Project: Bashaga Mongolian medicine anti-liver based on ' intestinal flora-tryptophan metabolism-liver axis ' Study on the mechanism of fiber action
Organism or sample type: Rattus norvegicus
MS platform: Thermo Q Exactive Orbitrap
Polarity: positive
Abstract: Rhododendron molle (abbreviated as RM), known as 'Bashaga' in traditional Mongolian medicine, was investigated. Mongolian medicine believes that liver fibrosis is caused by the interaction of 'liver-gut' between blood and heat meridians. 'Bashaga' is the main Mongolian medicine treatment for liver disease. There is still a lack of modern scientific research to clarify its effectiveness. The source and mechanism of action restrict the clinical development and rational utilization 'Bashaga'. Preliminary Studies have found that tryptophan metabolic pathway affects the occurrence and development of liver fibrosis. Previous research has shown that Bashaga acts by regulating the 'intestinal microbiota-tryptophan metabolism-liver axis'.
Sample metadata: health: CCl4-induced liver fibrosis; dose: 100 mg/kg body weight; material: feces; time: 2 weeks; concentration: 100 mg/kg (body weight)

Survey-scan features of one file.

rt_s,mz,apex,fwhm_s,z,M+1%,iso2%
501,219.174,1.7e6,9,-,-,-
501,201.164,1.6e6,9,-,-,-
501,221.190,1.5e6,9,-,-,-
501,187.148,1.5e6,9,-,-,-
501,215.179,1.5e6,11,-,-,-
501,207.174,1.3e6,11,-,-,-
501,161.132,1.2e6,11,-,-,-
501,133.101,1.1e6,9,-,-,-
501,231.174,9.3e5,11,-,-,-
501,259.205,9.3e5,9,-,-,-
501,487.340,8.7e5,11,-,-,-
501,149.133,8.6e5,13,-,-,-
501,599.393,8.3e5,9,-,-,-
501,147.117,8.3e5,11,-,-,-
501,544.317,8.2e5,9,-,-,-
501,159.117,8.2e5,9,-,-,-
501,145.101,7.3e5,11,-,-,-
501,163.148,7.1e5,13,-,-,-
501,173.132,7.1e5,11,-,-,-
501,455.313,6.9e5,9,1,28,-
501,437.341,6.1e5,24,1,40,-
501,119.086,6.1e5,11,-,-,-
501,191.179,5.9e5,11,-,-,-
501,716.441,5.8e5,15,1,36,-
501,327.268,5.7e5,15,-,-,-
501,343.263,5.7e5,9,-,-,-
501,121.101,5.6e5,13,-,-,-
501,397.310,5.4e5,11,-,-,-
501,504.338,5.4e5,65,-,-,-
501,447.347,4.4e5,15,-,-,-
501,112.520,4.3e5,57,-,-,-
501,383.294,4.2e5,9,-,-,-
501,105.070,3.9e5,9,-,-,-
501,465.357,3.9e5,15,-,-,-
501,407.315,3.6e5,9,-,-,-
501,131.086,3.6e5,11,-,-,-
501,217.159,3.6e5,15,-,-,-
501,387.322,3.4e5,6,-,-,-
501,213.164,3.0e5,11,-,-,-
501,185.132,2.9e5,9,-,-,-
501,702.463,2.8e5,13,-,-,-
501,515.334,2.8e5,20,-,-,-
501,522.336,2.7e5,13,-,-,-
501,109.023,2.5e5,68,-,-,-
501,203.143,2.4e5,11,-,-,-
501,195.175,2.4e5,20,-,-,-
501,485.360,2.3e5,20,-,-,-
501,371.279,2.3e5,11,-,-,-
501,516.374,2.1e5,81,-,-,-
503,407.330,1.4e6,13,1,33,-
503,179.143,1.2e6,11,1,12,-
503,360.310,1.0e6,9,-,-,-
503,399.362,9.7e5,33,1,35,-
503,480.345,9.1e5,13,1,34,-
503,466.368,9.1e5,9,-,-,-
503,221.153,8.5e5,11,-,-,-
503,200.247,4.8e5,74,-,-,-
503,572.436,3.8e5,9,-,-,-
503,320.104,3.1e5,11,-,-,-
503,367.299,2.7e5,9,-,-,-
503,261.185,2.5e5,15,-,-,-
503,505.351,2.3e5,26,-,-,-
503,740.370,1.9e5,72,-,-,-
503,389.268,1.6e5,15,-,-,-
506,608.430,1.5e6,9,-,-,-
506,429.337,5.6e5,20,-,-,-
506,316.284,4.8e5,9,-,-,-
506,482.360,4.7e5,9,-,-,-
506,265.180,2.2e5,17,-,-,-
506,112.967,2.0e5,98,-,-,-
508,484.384,8.1e5,9,-,-,-
508,377.269,3.5e5,13,-,-,-
508,267.232,2.7e5,24,-,-,-
508,784.396,2.6e5,52,-,-,-
510,440.358,9.5e5,9,-,-,-
510,431.352,2.6e5,46,-,-,-
510,195.994,2.0e5,111,-,-,-
510,414.345,1.8e5,46,-,-,-
510,849.462,1.7e5,15,-,-,-
512,441.300,1.6e6,9,1,37,-
512,468.308,1.2e6,11,1,33,-
512,335.279,1.0e6,7,-,-,-
512,396.332,9.3e5,9,-,-,-
512,312.253,8.6e5,20,-,-,-
512,341.284,7.7e5,11,-,-,-
512,291.253,6.4e5,7,-,-,-
512,373.274,5.1e5,33,-,-,-
512,471.346,4.9e5,13,1,46,-
512,401.287,4.3e5,9,-,-,-
512,352.306,3.8e5,9,-,-,-
512,369.315,3.1e5,15,-,-,-
512,459.310,2.2e5,35,-,-,-
512,378.300,2.2e5,11,-,-,-
512,413.266,2.2e5,9,-,-,-
512,463.378,2.1e5,50,-,-,-
514,464.313,2.0e6,11,1,24,-
514,351.250,1.5e6,13,1,17,-
514,396.204,1.5e6,9,-,-,-
514,322.274,9.5e5,11,-,-,-
514,207.174,9.4e5,11,-,-,-
